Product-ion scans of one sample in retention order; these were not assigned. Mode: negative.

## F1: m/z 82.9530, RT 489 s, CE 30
mz,intensity
55.0178,1
66.9581,4
82.9531,100

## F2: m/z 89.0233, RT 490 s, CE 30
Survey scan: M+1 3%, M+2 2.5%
mz,intensity
50.9763,1
71.0128,2
85.8866,1
87.0078,2
89.0234,100

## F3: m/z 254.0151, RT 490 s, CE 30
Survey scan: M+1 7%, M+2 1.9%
mz,intensity
61.9873,100

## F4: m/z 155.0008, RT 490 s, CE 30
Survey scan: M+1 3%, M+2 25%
mz,intensity
59.0127,100

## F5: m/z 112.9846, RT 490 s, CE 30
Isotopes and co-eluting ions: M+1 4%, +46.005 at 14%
mz,intensity
68.9946,100
112.9844,5
112.9874,4

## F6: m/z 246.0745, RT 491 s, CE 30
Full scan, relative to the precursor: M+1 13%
mz,intensity
147.0442,11
164.0708,100

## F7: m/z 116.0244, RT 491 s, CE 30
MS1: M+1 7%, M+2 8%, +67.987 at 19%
mz,intensity
65.0134,2
74.0237,1
89.0135,18
99.9248,1
116.0244,100

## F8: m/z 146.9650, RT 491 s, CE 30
mz,intensity
61.9872,100

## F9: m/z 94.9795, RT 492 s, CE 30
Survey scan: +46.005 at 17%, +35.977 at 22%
mz,intensity
76.9690,100
94.9796,48

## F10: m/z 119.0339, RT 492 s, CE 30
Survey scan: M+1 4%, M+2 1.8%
mz,intensity
61.9872,100
70.9720,14
79.9562,44
93.0335,17
94.0287,21
115.0954,16

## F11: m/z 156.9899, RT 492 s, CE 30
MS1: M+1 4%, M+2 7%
mz,intensity
59.0128,100
112.9214,20

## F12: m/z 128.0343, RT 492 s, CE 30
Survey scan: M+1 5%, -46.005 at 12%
mz,intensity
57.0335,1
67.0177,1
82.0287,1
100.1222,1
128.0344,100

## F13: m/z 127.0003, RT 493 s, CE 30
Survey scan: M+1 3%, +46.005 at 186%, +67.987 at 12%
mz,intensity
59.0128,100
127.0025,22

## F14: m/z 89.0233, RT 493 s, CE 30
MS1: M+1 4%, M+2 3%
mz,intensity
71.0128,2
85.8849,1
87.0077,2
89.0233,100

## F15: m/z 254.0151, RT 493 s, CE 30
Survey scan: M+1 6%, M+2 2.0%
mz,intensity
61.9872,100

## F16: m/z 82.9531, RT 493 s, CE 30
mz,intensity
66.9582,4
82.9531,100

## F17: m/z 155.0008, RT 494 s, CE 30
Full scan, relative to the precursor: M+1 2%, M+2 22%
mz,intensity
59.0127,100

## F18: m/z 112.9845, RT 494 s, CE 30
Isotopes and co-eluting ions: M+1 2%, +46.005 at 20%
mz,intensity
68.9947,100
112.9840,8

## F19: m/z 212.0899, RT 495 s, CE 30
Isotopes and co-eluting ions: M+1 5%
mz,intensity
130.0864,100

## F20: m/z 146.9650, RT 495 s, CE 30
mz,intensity
61.9872,100

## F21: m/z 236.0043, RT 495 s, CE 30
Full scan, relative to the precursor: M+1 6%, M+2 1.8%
mz,intensity
59.0127,22
61.9872,100
142.9976,6

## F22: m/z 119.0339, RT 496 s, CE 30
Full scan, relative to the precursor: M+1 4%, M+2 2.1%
mz,intensity
61.9094,20
61.9872,100
77.0900,17
79.9563,61
83.1158,16
94.0288,50

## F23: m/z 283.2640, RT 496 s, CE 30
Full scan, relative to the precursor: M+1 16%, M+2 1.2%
mz,intensity
59.0127,2
61.9872,4
130.0863,2
201.0250,7
283.2642,100

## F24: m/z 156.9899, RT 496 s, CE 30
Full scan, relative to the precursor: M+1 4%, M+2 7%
mz,intensity
59.0128,100
112.9214,16

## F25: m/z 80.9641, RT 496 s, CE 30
mz,intensity
80.9158,9
80.9641,100

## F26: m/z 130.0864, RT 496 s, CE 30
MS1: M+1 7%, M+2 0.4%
mz,intensity
84.0807,1
130.0863,100

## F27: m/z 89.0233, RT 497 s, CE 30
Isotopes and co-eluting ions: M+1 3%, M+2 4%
mz,intensity
71.0127,2
86.9972,1
87.0077,2
89.0234,100

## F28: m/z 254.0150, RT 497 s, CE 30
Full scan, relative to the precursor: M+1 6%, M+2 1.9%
mz,intensity
61.9872,100

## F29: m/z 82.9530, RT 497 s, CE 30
mz,intensity
66.9581,3
82.9531,100

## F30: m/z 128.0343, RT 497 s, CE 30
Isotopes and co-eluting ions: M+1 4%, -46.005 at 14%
mz,intensity
64.9339,1
75.0785,1
82.0288,2
84.0443,1
102.1196,1
128.0344,100

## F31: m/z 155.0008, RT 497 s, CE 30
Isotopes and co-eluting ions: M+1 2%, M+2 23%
mz,intensity
59.0127,100

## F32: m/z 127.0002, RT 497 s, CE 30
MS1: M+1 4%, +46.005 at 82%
mz,intensity
59.0127,100

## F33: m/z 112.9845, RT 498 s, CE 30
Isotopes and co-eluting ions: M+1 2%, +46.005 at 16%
mz,intensity
68.9946,100
112.9846,8

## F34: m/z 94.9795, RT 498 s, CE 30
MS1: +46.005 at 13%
mz,intensity
76.9689,100
94.9796,47

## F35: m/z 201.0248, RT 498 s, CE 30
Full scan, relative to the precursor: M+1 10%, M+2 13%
mz,intensity
59.0127,100
157.0348,12
201.0249,30

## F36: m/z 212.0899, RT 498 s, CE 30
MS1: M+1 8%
mz,intensity
130.0863,100

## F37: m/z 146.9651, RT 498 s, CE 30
mz,intensity
61.9872,100

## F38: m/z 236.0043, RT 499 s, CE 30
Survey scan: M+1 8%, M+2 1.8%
mz,intensity
59.0128,23
61.9873,100
142.9976,7

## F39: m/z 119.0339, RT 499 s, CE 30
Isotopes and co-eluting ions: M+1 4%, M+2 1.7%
mz,intensity
61.9872,100
62.9104,12
79.9564,30
94.0288,45

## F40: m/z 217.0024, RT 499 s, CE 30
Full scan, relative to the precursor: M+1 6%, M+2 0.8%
mz,intensity
59.0127,100
174.9917,45
217.0026,37

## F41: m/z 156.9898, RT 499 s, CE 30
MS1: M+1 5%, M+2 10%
mz,intensity
59.0128,100
112.9215,13

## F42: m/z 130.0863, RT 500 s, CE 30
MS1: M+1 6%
mz,intensity
84.0807,1
130.0863,100

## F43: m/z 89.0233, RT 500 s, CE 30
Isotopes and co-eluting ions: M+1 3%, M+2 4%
mz,intensity
71.0128,2
87.0078,2
89.0234,100

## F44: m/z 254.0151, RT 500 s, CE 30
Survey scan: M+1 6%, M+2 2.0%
mz,intensity
61.9872,100

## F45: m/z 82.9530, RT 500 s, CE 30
mz,intensity
66.9581,4
82.9531,100

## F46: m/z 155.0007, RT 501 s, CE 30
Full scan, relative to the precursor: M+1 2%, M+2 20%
mz,intensity
59.0127,100

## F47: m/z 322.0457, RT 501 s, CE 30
mz,intensity
61.9871,8
123.8448,5
152.8195,6
164.0711,16
204.0079,39
232.9204,6
247.0139,100
272.9930,9
279.0402,40

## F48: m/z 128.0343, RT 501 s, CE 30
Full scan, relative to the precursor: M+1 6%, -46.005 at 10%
mz,intensity
57.0336,1
63.9596,1
66.9025,1
68.9837,1
76.0629,1
82.0287,2
85.8833,1
92.8575,1
128.0343,100

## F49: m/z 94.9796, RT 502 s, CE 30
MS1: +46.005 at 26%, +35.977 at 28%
mz,intensity
76.9689,100
94.9796,48

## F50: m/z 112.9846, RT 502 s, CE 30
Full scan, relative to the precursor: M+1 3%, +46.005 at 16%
mz,intensity
68.9946,100
112.9846,7

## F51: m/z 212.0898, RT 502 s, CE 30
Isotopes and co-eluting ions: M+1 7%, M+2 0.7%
mz,intensity
130.0864,100

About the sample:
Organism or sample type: Mus musculus
MS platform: Thermo Q Exactive HF-X Orbitrap
Material: Liver
Genotype: hepatic Pptc7 knockout
Method: HILIC negative mode
Treatment: fasting 18 h
Extract: acetonitrile/methanol/water 4/4/2
Run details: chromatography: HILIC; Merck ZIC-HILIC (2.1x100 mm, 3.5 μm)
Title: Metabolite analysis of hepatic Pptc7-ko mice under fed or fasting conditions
